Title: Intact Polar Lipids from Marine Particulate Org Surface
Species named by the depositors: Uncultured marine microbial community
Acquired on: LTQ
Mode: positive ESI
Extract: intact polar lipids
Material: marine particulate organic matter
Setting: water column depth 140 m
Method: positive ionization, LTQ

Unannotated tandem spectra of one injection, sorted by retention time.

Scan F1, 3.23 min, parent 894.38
strong (>30%): 615.2153 614.2341 613.2251 616.1688
medium (5-30%): 583.2665 555.2478 554.2439 556.2416 584.2309 582.2250 612.2489
weak (<5%): 553.1720

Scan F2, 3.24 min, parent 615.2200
strong (>30%): 555.2889 583.2314 554.2255 582.2050 481.2650
medium (5-30%): 556.2391 584.2266 482.2505 553.4509
weak (<5%): 541.1962

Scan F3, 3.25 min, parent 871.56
strong (>30%): 593.2910 533.3236
medium (5-30%): 594.3046 592.2853 591.2872 534.3242 531.2614 532.4080

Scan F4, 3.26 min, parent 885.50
strong (>30%): 589.2773 607.3093 867.4085
medium (5-30%): 608.3022 590.2941 868.4786 606.5728
weak (<5%): 529.2115

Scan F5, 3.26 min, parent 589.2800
strong (>30%): 529.1849
medium (5-30%): 557.2009 513.1484 530.2267
weak (<5%): 539.1249

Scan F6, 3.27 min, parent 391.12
strong (>30%): 148.9438 372.2943 373.2458 279.0710
medium (5-30%): 166.8691 159.0489 157.0395 172.0769 171.0441 251.1472 174.0772 260.7693 113.0146 199.0758 252.1886 265.1506 185.0922 364.3115 197.1350 223.2292 237.1911 375.2557

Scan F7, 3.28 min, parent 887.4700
strong (>30%): 591.2697 609.2663 869.4230 607.2433 589.2483
medium (5-30%): 867.3413 608.3060 590.2498 610.2432 868.4077 592.2499 870.5526
weak (<5%): 531.2226

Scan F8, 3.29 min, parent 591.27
strong (>30%): 531.2714
medium (5-30%): 559.2443 530.4292 515.3304 532.3335 558.3271
weak (<5%): 513.1295

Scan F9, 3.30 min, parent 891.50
strong (>30%): 613.2286 612.2620
medium (5-30%): 553.2365 614.1984 581.2281 611.3951 871.4082 610.4698 593.2782 592.2582 582.2250 554.2838
weak (<5%): 872.4289 831.3027 609.4303

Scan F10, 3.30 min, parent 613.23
strong (>30%): 553.2014 581.1691 479.1835
medium (5-30%): 580.1806 552.4589 582.1823 554.2343 539.1534 480.2076
weak (<5%): 481.2201

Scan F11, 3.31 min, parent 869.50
strong (>30%): 591.2917 531.2209
medium (5-30%): 592.2582 590.5812 532.2553

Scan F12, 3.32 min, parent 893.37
strong (>30%): 613.2152 615.2148 614.2270
medium (5-30%): 612.2592 583.2464 555.2417 581.2112 553.2244 582.2346 554.2667 616.3098

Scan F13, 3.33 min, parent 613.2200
strong (>30%): 553.1926 581.2125 554.2870 582.2805
medium (5-30%): 481.1523 479.1479 580.4235 480.1688
weak (<5%): 541.2309 539.1349

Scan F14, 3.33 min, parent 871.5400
strong (>30%): 593.2751 533.3022 592.3953
medium (5-30%): 594.3936 591.3245 534.2854 531.3414
weak (<5%): 532.2290

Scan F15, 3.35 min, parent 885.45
strong (>30%): 607.2089 589.2333 867.3255
medium (5-30%): 608.2375 605.2490
weak (<5%): 590.2907

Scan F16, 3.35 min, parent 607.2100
strong (>30%): 589.2285
medium (5-30%): 529.2248 590.2501 547.2394 557.2267 575.2061
weak (<5%): 530.2868 579.2767

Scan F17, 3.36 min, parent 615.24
strong (>30%): 583.2291 555.2357 584.1929 556.2224
medium (5-30%): 582.3126 481.1670 482.1713 554.4016 483.1855

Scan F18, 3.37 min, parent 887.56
strong (>30%): 591.2832 609.2734 869.4035 607.2611
medium (5-30%): 589.2526 608.2463 590.4167 610.2979 868.5297 867.4247 592.2820 870.4104
weak (<5%): 531.2404

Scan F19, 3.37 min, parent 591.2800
strong (>30%): 531.2258
medium (5-30%): 559.2414 530.1728 515.2635 532.3149
weak (<5%): 558.2134 560.3570 514.2510

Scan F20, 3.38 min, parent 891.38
strong (>30%): 613.2023 612.2513
medium (5-30%): 614.2164 553.2278 581.1750 611.3985 871.3912 610.3771 593.3588 592.2786 554.2926
weak (<5%): 582.3149 872.4785

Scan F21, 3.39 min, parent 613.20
strong (>30%): 553.2430 581.2026 479.1970
medium (5-30%): 580.3254 552.3858 582.2199 481.2360 480.2215 539.1711
weak (<5%): 554.3558

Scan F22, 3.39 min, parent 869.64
strong (>30%): 591.2774 531.2684 592.2403
medium (5-30%): 590.3962 532.2413
weak (<5%): 523.5273

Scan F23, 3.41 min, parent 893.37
strong (>30%): 615.1946 613.2427 614.2159
medium (5-30%): 612.4632 583.2189 555.2561 581.2018 553.2128 582.2307 616.1664 554.2565
weak (<5%): 833.3464 556.2536

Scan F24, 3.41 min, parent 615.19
strong (>30%): 583.1839 555.1597 582.2018 554.1511
medium (5-30%): 481.1292 482.2136
weak (<5%): 541.1805 584.2258 556.3200

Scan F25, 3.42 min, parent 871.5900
strong (>30%): 593.2849 533.3099
medium (5-30%): 594.2392 592.3054 591.2420 534.2889 531.2359
weak (<5%): 532.2737

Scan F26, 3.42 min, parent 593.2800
strong (>30%): 533.2388
medium (5-30%): 534.3230 532.2032

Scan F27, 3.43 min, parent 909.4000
strong (>30%): 613.2488 629.2002 630.1942 611.2345 631.1120
medium (5-30%): 890.2841 612.2369 891.2661 628.4199 889.3201 879.4730 597.1751 880.4994 598.2078 570.2546 599.2321 569.3225
weak (<5%): 881.4462 601.2935

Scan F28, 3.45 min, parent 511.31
strong (>30%): 496.1448 497.1844
medium (5-30%): 495.1923 482.1968 483.2237 455.2102 493.2807 484.1838 481.2108 494.2580 465.2525
weak (<5%): 509.3784 466.2573 468.1662

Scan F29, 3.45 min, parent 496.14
strong (>30%): 481.1350 496.1387 482.2049
medium (5-30%): 440.1737 480.1965 441.2738 468.1261 469.2700
weak (<5%): 467.1487 479.2237

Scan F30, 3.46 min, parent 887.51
strong (>30%): 591.3084 609.3038 869.4385 607.2698
medium (5-30%): 608.3677 610.3637 589.2428 590.3177 592.2762 868.3834 870.4217 867.4243
weak (<5%): 531.2646

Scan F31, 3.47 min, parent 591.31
strong (>30%): 531.2776
medium (5-30%): 559.2569 530.4374 515.2491 532.2590 558.2271

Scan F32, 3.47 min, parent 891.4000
strong (>30%): 613.2354 612.4498 581.1476
medium (5-30%): 553.2285 614.2139 611.2737 871.3575 582.1627 554.1873 592.2275 610.3397 593.2264 831.3348

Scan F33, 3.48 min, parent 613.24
strong (>30%): 581.2276 553.1978
medium (5-30%): 479.2175 580.3275 582.2202 552.1766 481.2199 554.1825 480.2879
weak (<5%): 539.2289

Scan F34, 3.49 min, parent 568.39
strong (>30%): 476.2872
medium (5-30%): 550.4407 549.3762 551.4841
weak (<5%): 458.3676 553.2396 415.2648

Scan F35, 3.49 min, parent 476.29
strong (>30%): 458.4344 239.0747 461.4111 443.3414 272.2110 370.3141 270.1401
medium (5-30%): 171.1270 323.2699 211.0200 175.0759 271.2281 253.1355 257.2965 187.0591 159.1245 217.1598 197.1967 255.2519 183.1737 265.2864 267.1520

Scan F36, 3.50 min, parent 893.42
strong (>30%): 613.2442 615.1827 614.2422
medium (5-30%): 581.1887 583.2176 612.2934 555.2263 553.2375 582.2552 554.2567 616.1788
weak (<5%): 556.3156 831.2944 584.2611 833.3605

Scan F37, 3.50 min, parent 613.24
strong (>30%): 581.1354 553.1946 582.1711 554.1697
medium (5-30%): 481.1919 479.1623 480.1508

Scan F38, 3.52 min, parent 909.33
strong (>30%): 613.2720 629.1678 630.1904 611.2540 631.2194 891.2659 612.2651 890.2645
medium (5-30%): 889.2272 597.1922 879.4828 628.3407 598.1815 880.4662 614.2764 569.1879 599.2003 570.2043 881.4507
weak (<5%): 601.2700 632.2201 571.2871

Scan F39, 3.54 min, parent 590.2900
strong (>30%): 531.2435
medium (5-30%): 559.2563 572.4728 529.2236 530.2339 277.1127 515.2786 571.5740 517.3173 557.2969 518.2786 558.3282
weak (<5%): 504.4417 554.5980 503.2599 573.5349 541.0215 459.2700 485.2487 553.5775 532.3281 561.3199

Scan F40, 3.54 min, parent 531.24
strong (>30%): 487.3217 475.3023 503.3574 459.2523 474.3256 485.3258 502.3126
medium (5-30%): 486.2841 489.2213 469.3004 513.1789 472.3162 501.4600 484.4758 431.3157 444.3615 461.3600
weak (<5%): 471.3366 470.4044 499.2448

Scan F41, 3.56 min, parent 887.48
strong (>30%): 591.3188 609.2745 869.4126 607.2097
medium (5-30%): 589.2519 608.2602 610.3621 590.4206 592.2623 868.4797 867.3786 870.4951
weak (<5%): 531.3115

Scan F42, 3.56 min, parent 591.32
strong (>30%): 531.2468
medium (5-30%): 559.2573 530.2386 515.2464 532.2593
weak (<5%): 558.2156

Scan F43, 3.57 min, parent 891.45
strong (>30%): 613.2202 612.5124 581.2266
medium (5-30%): 553.2071 614.1371 582.2067 611.4120 554.2020
weak (<5%): 831.3470 871.3936

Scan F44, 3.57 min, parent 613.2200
strong (>30%): 581.2283 553.2280
medium (5-30%): 479.2057 554.2006 582.2863 580.1817
weak (<5%): 552.1605 480.2347

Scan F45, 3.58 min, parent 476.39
strong (>30%): 458.2736 370.3536 239.1150 323.1654 461.3705 272.2504
medium (5-30%): 283.1448 443.3933 253.3079 159.0797 171.1129 187.0288 225.1375 355.3479 270.1664 197.1135 257.2133 271.1458 251.1399 183.1654 201.1459 223.0848

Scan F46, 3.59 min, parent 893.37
strong (>30%): 613.2220 614.1879 615.1791
medium (5-30%): 581.2120 612.4274 553.2316 583.2632 582.2631 555.2753 554.2456
weak (<5%): 831.3408

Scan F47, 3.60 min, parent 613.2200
strong (>30%): 581.1918 553.2098 582.2009 554.2239
medium (5-30%): 479.1772 481.1760 580.3004 480.2281

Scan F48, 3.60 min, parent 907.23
strong (>30%): 629.1835 611.2057 627.1620 889.2077 628.1827
medium (5-30%): 597.2202 879.5523 569.1948
weak (<5%): 595.1725 877.3495 601.2175

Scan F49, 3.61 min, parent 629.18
strong (>30%): 597.1863 569.1497 601.2535 611.1789
medium (5-30%): 541.1767 600.1754 568.1742 596.1443 578.2739 540.0969 495.1538
weak (<5%): 525.2048

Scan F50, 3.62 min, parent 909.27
strong (>30%): 629.0687 613.2422 630.1620 611.2203 631.1769
medium (5-30%): 891.2358 890.2269 612.2293 889.2811 879.4278 597.1835 598.1861 880.4749 569.1665 599.2238 570.1709
weak (<5%): 881.4957

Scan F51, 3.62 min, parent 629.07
strong (>30%): 597.1934 569.2153 611.1673 601.2234 570.2426
medium (5-30%): 598.2462 541.1388 580.1914 602.2684 542.1500 568.3179 578.1495
weak (<5%): 579.1906 596.2543 495.1496

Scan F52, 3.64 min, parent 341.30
strong (>30%): 285.1904 323.3014
medium (5-30%): 312.3232 109.0586 111.0514 95.0779 322.2239 123.0037 298.2323 103.1163 201.0807 96.9942 309.2943 266.8471 291.0317 296.0261 223.1221 243.8866 136.9922 160.1987 249.2318
weak (<5%): 148.0311

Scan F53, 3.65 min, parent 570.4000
strong (>30%): 477.3318 551.3734
medium (5-30%): 552.4171 478.4421 476.3237 415.1451 411.2342 429.2466 175.1906 459.3640 363.3711 209.1195 416.2884 533.3851 187.0525 223.2215 183.0862
weak (<5%): 337.2076 285.2057 417.3691 171.1438 271.2040

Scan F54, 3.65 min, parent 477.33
strong (>30%): 459.4261
medium (5-30%): 323.2702 324.2568 271.1974 462.4113 239.2157 371.2885 188.1946 196.9721 183.0760 187.1995 240.1943 272.3284 283.1940 225.2065 255.2457 270.2574 311.1759 201.2116 175.2020 173.0979 211.1030

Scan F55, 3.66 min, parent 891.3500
strong (>30%): 613.2154
medium (5-30%): 581.1541 612.2104 553.2271 614.2302 611.2159 554.2119
weak (<5%): 582.2336 831.2503 871.4152

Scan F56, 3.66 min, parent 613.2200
strong (>30%): 581.1669 553.1855
medium (5-30%): 479.1802 552.0936 580.2808
weak (<5%): 582.2948

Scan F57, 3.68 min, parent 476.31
strong (>30%): 458.4324 461.3305 239.1990 257.1499 370.3744 187.1428 270.2701 253.2164 443.2749 173.0855 272.1468 159.0647
medium (5-30%): 310.2353 197.2135 323.2765 255.2029 283.0956 267.2338 211.1603 201.1179 309.2329 209.0972

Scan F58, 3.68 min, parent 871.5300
strong (>30%): 593.2836 533.2692
medium (5-30%): 592.4225 594.2755 591.3602 534.3037 531.2866
weak (<5%): 532.2648

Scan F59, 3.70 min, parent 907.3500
strong (>30%): 629.1967 611.1805 627.2473 889.2364 628.2587
medium (5-30%): 597.2197 630.2228 569.2120 879.4295 612.2974
weak (<5%): 595.1846 596.3946 626.5120

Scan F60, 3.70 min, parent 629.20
strong (>30%): 597.2151 569.2043 611.1584 568.1966 601.2209
medium (5-30%): 596.2123 578.1555 541.2703 600.1714 570.2845 579.1821 495.2960 598.1979
weak (<5%): 540.0986 602.2867 567.2121

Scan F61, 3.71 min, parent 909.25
strong (>30%): 629.2353 613.2582 611.2880 890.2805 630.2059 612.3544 889.2608 631.1889
medium (5-30%): 891.3015 597.2059 628.3674 598.2093 879.3779 569.2643 599.3013 880.5195
weak (<5%): 570.2456 553.3121

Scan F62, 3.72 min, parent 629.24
strong (>30%): 597.1667 569.1533 611.2102 570.2664 598.1738
medium (5-30%): 601.2017 578.1356 580.3019 568.0067 602.3196 612.3119 541.2586 579.2247 596.3204
weak (<5%): 542.2663

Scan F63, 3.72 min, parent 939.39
strong (>30%): 661.1654 659.1995 629.2247 660.2037 627.2601 628.2171
medium (5-30%): 907.3051 905.2559 658.3903 906.2443 662.1514 617.2018 643.2818 895.3535 821.4738 574.2383 819.3698 630.1999 852.4260 641.2214 820.5197 633.2366
